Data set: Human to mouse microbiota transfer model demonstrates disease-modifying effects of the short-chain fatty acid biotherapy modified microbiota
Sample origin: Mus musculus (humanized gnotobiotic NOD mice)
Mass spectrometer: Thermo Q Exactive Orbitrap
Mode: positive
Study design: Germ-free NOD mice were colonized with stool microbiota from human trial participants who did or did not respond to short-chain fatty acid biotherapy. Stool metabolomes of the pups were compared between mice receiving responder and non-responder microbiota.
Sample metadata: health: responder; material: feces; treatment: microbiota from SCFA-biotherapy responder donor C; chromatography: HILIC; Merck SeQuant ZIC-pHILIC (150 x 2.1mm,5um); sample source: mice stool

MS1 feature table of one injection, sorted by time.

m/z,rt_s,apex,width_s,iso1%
324.189,817,1.2e6,30,-
343.169,818,3.5e6,19,-
377.155,818,1.8e6,19,-
141.038,818,1.1e6,27,-
135.056,819,2.6e6,32,-
332.562,819,1.9e6,16,-
170.082,819,1.9e6,26,-
168.053,819,1.8e6,5,-
168.089,819,1.2e6,5,-
168.097,819,1.2e6,4,-
168.092,820,1.9e6,20,-
112.039,820,1.4e6,34,-
190.059,820,1.2e6,19,-
164.092,821,5.3e6,23,-
341.184,821,2.3e6,22,-
162.600,821,1.5e6,14,-
335.161,821,1.2e6,14,-
325.101,821,1.2e6,26,-
396.188,821,1.2e6,25,-
240.098,822,2.8e6,30,-
212.041,822,1.9e6,20,-
664.117,823,2.9e6,16,-
169.074,823,2.4e6,20,-
95.060,823,1.9e6,21,-
370.053,823,1.7e6,13,-
458.189,823,1.5e6,26,-
118.087,823,1.2e6,17,-
255.085,823,1.2e6,15,-
274.104,824,5.8e6,52,-
248.125,824,2.7e6,16,-
184.072,824,2.4e6,24,-
288.121,824,2.0e6,28,-
294.182,824,1.7e6,13,-
145.109,824,1.2e6,53,-
383.120,824,1.2e6,19,-
233.150,824,1.0e6,23,-
132.066,825,3.7e6,17,-
150.077,825,2.7e6,18,-
360.071,825,2.1e6,21,-
145.098,825,1.0e6,16,-
326.171,826,1.5e6,22,-
307.099,826,1.5e6,32,-
276.157,826,1.1e6,14,-
378.176,827,1.4e6,29,-
314.136,827,1.2e6,16,-
168.053,828,1.3e6,7,-
218.114,828,2.0e6,21,-
332.133,828,1.6e6,39,-
252.097,828,1.3e6,32,-
90.055,829,3.8e6,5,-
187.108,829,2.6e6,16,-
231.146,829,2.2e6,16,-
324.130,829,2.2e6,43,-
121.069,829,1.4e6,14,-
375.177,829,1.2e6,15,-
403.194,830,1.4e6,15,-
306.138,830,1.2e6,16,-
476.235,830,1.1e6,16,-
132.102,831,1.9e6,14,-
351.228,832,1.3e6,18,-
188.067,832,1.0e6,22,-
294.106,833,2.0e6,16,-
316.151,834,5.3e6,18,-
148.097,834,4.1e6,19,-
312.156,834,1.5e6,18,-
322.177,835,5.2e6,18,-
417.199,835,4.6e6,26,26
277.104,835,1.6e6,46,-
260.077,835,1.5e6,32,-
270.119,835,1.0e6,52,-
227.140,836,2.7e6,17,-
283.164,836,2.7e6,27,-
173.093,836,2.6e6,15,-
205.069,836,2.0e6,16,-
329.132,836,1.4e6,13,-
309.181,836,1.1e6,12,-
288.107,837,4.6e6,47,-
313.176,837,3.1e6,18,-
191.103,837,1.8e6,17,-
178.108,837,1.4e6,18,-
162.113,838,2.9e6,14,-
274.128,838,1.5e6,18,-
308.154,838,1.0e6,21,-
373.173,839,3.6e6,35,-
278.064,839,2.9e6,29,-
229.082,839,1.8e6,16,-
274.188,839,1.5e6,16,-
226.119,839,1.3e6,21,-
382.197,839,1.2e6,31,-
286.176,839,2.7e6,14,-
226.083,839,2.0e6,16,-
387.189,839,1.6e6,40,-
369.189,839,1.5e6,23,-
204.098,840,2.2e6,21,-
254.065,840,1.2e6,44,-
220.130,840,1.0e6,17,-
192.066,842,5.2e6,27,-
208.611,842,2.8e6,27,27
314.124,842,1.4e6,5,-
250.129,843,3.0e6,30,-
434.226,843,2.2e6,26,-
300.192,843,1.6e6,22,-
271.142,843,1.6e6,18,-
319.163,843,1.1e6,42,-
238.072,844,5.2e6,27,13
329.255,844,1.4e6,20,-
390.201,844,1.3e6,16,-
217.617,845,1.4e6,25,-
227.065,845,1.1e6,15,-
234.098,846,3.8e6,35,-
393.151,846,2.0e6,18,27
127.123,846,1.3e6,26,-
347.181,846,1.3e6,16,-
399.189,846,1.2e6,22,-
246.182,846,1.2e6,18,-
130.098,847,5.6e6,78,-
261.145,847,2.5e6,23,-
188.104,847,2.0e6,37,-
209.093,848,4.4e6,15,-
246.109,848,2.7e6,25,-
215.053,848,1.8e6,27,-
245.075,848,1.1e6,16,-
337.160,848,1.1e6,16,-
236.113,849,3.0e6,31,-
178.072,849,1.8e6,35,-
232.082,850,3.8e6,55,-
233.064,850,1.6e6,18,-
210.098,850,2.8e6,29,-
223.093,850,2.0e6,16,-
294.167,850,1.6e6,16,-
406.219,850,1.4e6,26,-
290.136,851,3.4e6,18,21
344.156,851,1.3e6,11,-
198.088,851,1.1e6,17,-
180.087,852,4.3e6,109,-
276.192,852,3.9e6,16,16
238.092,852,1.6e6,25,-
343.150,853,1.6e6,15,-
219.134,853,1.5e6,16,-
263.124,854,3.8e6,31,-
426.199,854,2.0e6,18,-
353.171,854,1.5e6,20,-
278.088,854,1.4e6,25,-
233.114,855,2.2e6,22,-
313.138,855,1.7e6,18,-
386.192,855,1.6e6,21,-
423.225,855,1.2e6,16,-
321.130,856,2.4e6,22,-
394.210,856,1.9e6,18,32
403.135,856,1.7e6,25,-
254.150,856,1.4e6,21,-
430.183,856,1.3e6,26,-
148.072,857,1.2e6,8,-
379.183,858,4.5e6,17,-
292.159,858,2.8e6,13,-
285.158,858,2.4e6,24,-
278.150,858,2.3e6,17,-
148.041,858,2.2e6,8,-
241.119,858,1.8e6,19,-
148.077,858,1.8e6,11,-
270.154,858,1.5e6,16,-
296.197,858,1.2e6,26,-
418.182,858,1.1e6,22,-
88.039,860,3.9e6,15,-
154.098,860,2.0e6,18,-
174.088,860,3.9e6,21,-
311.160,860,3.5e6,18,17
273.108,860,2.5e6,29,-
148.072,860,1.2e6,6,-
295.114,861,1.5e6,16,-
341.170,861,1.4e6,37,-
220.082,862,3.6e6,45,-
332.161,862,3.0e6,15,-
302.171,862,2.9e6,19,-
259.081,862,1.3e6,26,-
286.149,862,1.0e6,25,-
384.213,863,3.4e6,23,20
359.157,863,1.7e6,31,-
148.073,863,1.7e6,6,-
148.051,863,1.3e6,12,-
329.171,864,3.2e6,23,-
308.154,864,2.6e6,18,26
365.182,865,2.4e6,15,-
277.150,865,1.3e6,10,-
370.172,865,1.2e6,19,-
529.300,865,1.1e6,18,-
323.145,865,1.1e6,20,-
389.168,865,1.0e6,21,-
212.054,866,5.5e6,34,12
148.082,866,1.7e6,13,-
408.114,866,1.4e6,16,-
466.231,866,1.3e6,18,-
247.129,866,1.3e6,16,-
181.050,866,1.1e6,19,-
208.082,866,1.0e6,55,-
256.093,867,4.7e6,17,-
198.044,867,2.2e6,24,-
287.172,867,1.4e6,16,-
313.115,867,1.1e6,17,-
172.061,868,4.8e6,31,-
279.156,868,3.0e6,17,-
208.072,869,3.3e6,36,-
324.156,869,2.2e6,19,-
352.187,869,2.0e6,20,-
240.048,869,1.9e6,20,-
255.098,869,1.8e6,30,-
204.135,869,1.8e6,15,-
148.073,869,1.2e6,7,-
337.213,869,1.1e6,14,-
125.076,870,4.3e6,16,-
256.082,870,3.8e6,55,13
249.145,870,2.8e6,14,-
266.097,870,2.0e6,19,-
325.176,870,1.7e6,26,-
251.112,871,3.1e6,15,-
236.186,871,3.1e6,26,18
161.092,871,2.8e6,14,-
355.186,871,1.9e6,15,-
144.066,871,1.6e6,22,-
381.187,871,1.0e6,21,-
222.134,871,1.4e6,17,-
110.071,872,3.5e6,18,-
421.145,872,1.8e6,17,-
371.181,872,1.6e6,37,-
165.088,873,2.6e6,16,-
244.093,873,1.5e6,23,-
178.059,873,1.1e6,17,-
228.098,874,2.1e6,16,-
220.119,874,1.9e6,28,-
280.103,874,1.6e6,23,-
253.119,875,4.6e6,14,-
166.087,875,1.3e6,21,-
425.240,876,1.9e6,31,31
250.093,876,1.8e6,58,-
383.117,876,1.7e6,15,-
312.156,876,1.1e6,15,-
398.193,876,1.1e6,21,-
178.108,877,3.1e6,15,-
286.176,877,2.5e6,16,-
293.171,877,1.7e6,20,-
427.183,878,2.0e6,23,-
272.112,878,1.6e6,24,-
343.199,878,1.6e6,13,-
431.166,878,1.5e6,19,-
296.099,878,1.1e6,21,-
396.189,879,1.6e6,18,-
203.103,880,5.5e6,18,9
345.178,880,1.2e6,23,-
403.182,880,1.1e6,23,-
194.103,881,1.3e6,23,-
216.098,881,2.2e6,17,-
385.124,881,1.3e6,17,-
453.208,881,1.3e6,24,-
202.072,882,2.3e6,47,-
373.161,882,1.2e6,14,-
313.176,884,1.8e6,20,-
448.194,884,1.4e6,24,-
327.155,884,1.4e6,26,-
385.173,884,1.3e6,14,-
298.177,885,3.8e6,42,20
442.146,885,1.6e6,22,-
211.108,885,1.4e6,19,-
257.113,886,2.2e6,16,-
218.114,886,2.1e6,29,-
229.119,886,2.0e6,16,-
318.150,886,1.9e6,17,-
402.250,886,1.7e6,35,-
319.150,886,1.3e6,26,-
236.077,886,1.2e6,34,-
295.166,886,1.1e6,11,-
228.179,886,1.0e6,73,-
196.082,886,1.0e6,45,-
94.062,887,4.0e6,15,-
314.135,887,2.1e6,19,-
206.066,887,1.2e6,36,-
412.219,887,1.1e6,16,-
412.183,887,1.1e6,20,-
270.119,888,1.8e6,16,-
362.169,888,1.5e6,20,-
267.098,888,1.2e6,24,-
247.093,889,3.3e6,18,-
418.202,889,3.2e6,19,-
400.216,889,1.9e6,13,-
287.136,890,3.7e6,16,-
337.161,890,1.8e6,16,-
148.078,890,1.5e6,7,-
368.157,890,1.3e6,9,-
374.193,890,1.0e6,22,-
306.118,891,3.9e6,32,-
315.154,891,2.3e6,21,-
282.157,891,2.0e6,16,-
410.166,891,1.9e6,32,-
192.025,891,1.4e6,26,-
149.058,892,1.6e6,14,-
395.229,892,1.1e6,16,-
236.642,892,1.1e6,14,-
259.140,892,4.6e6,15,14
154.075,892,3.9e6,17,-
367.223,892,2.8e6,14,-
131.053,893,4.6e6,23,14
289.152,893,1.2e6,21,-
529.262,893,1.1e6,19,-
170.043,894,3.2e6,21,-
148.051,894,3.1e6,13,-
361.173,894,1.6e6,28,-
230.096,894,1.0e6,13,-
112.051,895,2.7e6,16,-
176.056,895,2.5e6,24,-
219.098,895,1.5e6,73,-
432.246,895,1.4e6,19,-
401.192,895,1.1e6,26,-
158.045,895,1.0e6,21,-
226.083,897,3.8e6,26,-
280.140,897,3.0e6,36,-
132.102,897,1.6e6,13,-
256.118,897,1.2e6,25,-
290.136,898,3.6e6,49,-
148.044,898,2.1e6,16,-
273.131,898,1.4e6,5,-
343.199,898,1.3e6,16,-
391.183,898,1.2e6,39,-
316.187,899,2.4e6,23,-
192.087,899,1.5e6,32,-
114.055,899,1.2e6,9,-
188.056,900,5.8e6,20,11
282.109,900,3.3e6,23,-
283.129,900,2.5e6,17,-
310.114,900,2.5e6,24,-
160.108,900,1.6e6,8,-
293.135,900,1.6e6,38,-
173.093,900,1.2e6,16,-
346.135,901,1.9e6,15,-
447.173,901,1.2e6,36,-
402.197,901,1.1e6,19,-
146.093,902,3.7e6,14,-
369.214,902,1.9e6,13,-
228.143,902,1.8e6,22,-
236.124,902,3.3e6,17,-
295.139,902,2.3e6,16,-
169.059,902,1.9e6,13,-
466.231,902,1.7e6,19,-
434.217,902,1.5e6,17,-
206.045,903,4.0e6,19,-
240.135,903,3.6e6,20,-
132.066,903,2.6e6,20,-
264.048,903,1.4e6,18,-
242.066,903,1.1e6,37,-
292.061,903,1.1e6,25,-
136.064,904,3.9e6,16,-
375.189,904,1.8e6,21,-
142.050,904,1.3e6,18,-
228.052,904,1.2e6,15,-
285.120,905,5.6e6,17,-
332.182,905,2.1e6,17,-
264.108,906,2.4e6,17,-
404.156,906,1.7e6,17,-
533.294,906,1.3e6,18,-
311.113,906,1.0e6,11,-
406.132,907,1.3e6,16,-
416.215,908,2.2e6,54,-
285.144,909,2.4e6,16,-
259.093,909,1.4e6,32,-
250.082,909,1.1e6,16,-
432.210,909,1.1e6,31,-
342.126,910,3.6e6,14,-
241.082,910,2.2e6,22,-
263.143,910,1.2e6,10,-
268.093,910,1.1e6,23,-
371.229,911,2.3e6,18,-
311.161,911,1.7e6,23,-
243.109,911,1.2e6,15,-
292.139,911,1.1e6,26,-
331.148,911,1.1e6,49,-
334.161,912,3.3e6,36,-
135.048,912,1.8e6,16,-
359.157,912,1.6e6,16,-
254.150,912,1.2e6,30,-
376.184,912,1.1e6,17,-
384.151,912,2.2e6,45,-
398.204,912,2.0e6,19,-
139.056,912,1.6e6,13,-
282.145,912,1.0e6,22,-
322.151,913,1.5e6,16,-
313.139,913,1.5e6,20,-
318.130,914,3.0e6,64,-
244.202,914,2.9e6,22,-
291.155,914,2.8e6,27,-
186.088,914,1.2e6,25,-
116.034,915,2.4e6,16,-
333.165,915,1.7e6,16,-
323.132,915,1.6e6,15,-
387.176,915,1.2e6,10,-
358.101,915,1.2e6,14,-
307.150,916,4.9e6,23,19
245.114,916,3.2e6,15,-
123.055,916,1.9e6,24,-
88.039,916,1.5e6,18,-
336.048,917,5.8e6,14,16
339.106,917,1.3e6,15,-
430.193,917,1.2e6,12,-
